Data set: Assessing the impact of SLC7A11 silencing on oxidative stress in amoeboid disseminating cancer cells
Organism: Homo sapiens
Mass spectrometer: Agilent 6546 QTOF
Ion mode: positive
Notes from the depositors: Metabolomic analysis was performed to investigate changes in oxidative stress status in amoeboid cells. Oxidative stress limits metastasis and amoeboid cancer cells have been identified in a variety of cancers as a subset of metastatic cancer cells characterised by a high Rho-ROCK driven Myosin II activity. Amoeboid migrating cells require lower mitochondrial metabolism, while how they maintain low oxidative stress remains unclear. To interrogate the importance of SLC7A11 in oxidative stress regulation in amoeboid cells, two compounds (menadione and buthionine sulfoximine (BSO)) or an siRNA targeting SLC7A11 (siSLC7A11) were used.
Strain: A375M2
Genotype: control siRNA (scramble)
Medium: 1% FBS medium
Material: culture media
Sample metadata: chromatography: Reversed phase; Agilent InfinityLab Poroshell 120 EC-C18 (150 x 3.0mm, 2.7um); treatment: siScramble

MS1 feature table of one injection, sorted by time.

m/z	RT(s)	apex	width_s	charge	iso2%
551.075	475	5.6e3	8	1	78
665.865	475	5.5e3	7	-	-
375.113	475	5.5e3	10	-	-
698.731	475	5.4e3	8	-	-
129.044	475	5.2e3	11	-	-
398.111	475	5.2e3	7	-	-
104.048	476	2.1e4	12	-	-
545.071	476	1.7e4	10	1	-
227.101	476	1.6e4	5	-	-
119.079	476	1.4e4	11	-	-
231.072	476	1.0e4	7	-	-
583.019	476	8.3e3	9	-	-
319.133	476	8.2e3	6	-	-
405.171	476	6.7e3	6	-	-
106.041	476	5.4e3	13	-	-
117.056	477	2.6e4	12	-	-
364.017	477	1.8e4	12	-	-
383.189	477	1.6e4	6	-	-
417.942	477	1.5e4	9	-	-
136.075	477	1.5e4	20	-	-
120.251	477	1.3e4	11	-	-
250.037	477	1.0e4	12	-	-
590.085	477	1.0e4	5	-	-
146.059	477	9.8e3	12	-	-
190.016	477	8.8e3	12	-	-
529.095	477	8.1e3	9	-	-
596.101	477	7.7e3	7	-	-
120.276	477	7.7e3	11	-	-
249.082	477	7.4e3	5	-	-
555.957	477	7.3e3	13	-	-
192.031	477	7.1e3	11	-	-
617.032	477	7.0e3	8	-	-
458.119	477	6.5e3	11	-	-
120.317	477	5.7e3	11	-	-
748.096	477	5.5e3	7	-	-
325.086	477	5.4e3	5	-	-
772.063	477	5.1e3	5	-	-
104.063	478	3.2e4	11	-	-
401.975	478	2.9e4	12	1	-
567.052	478	2.1e4	10	1	-
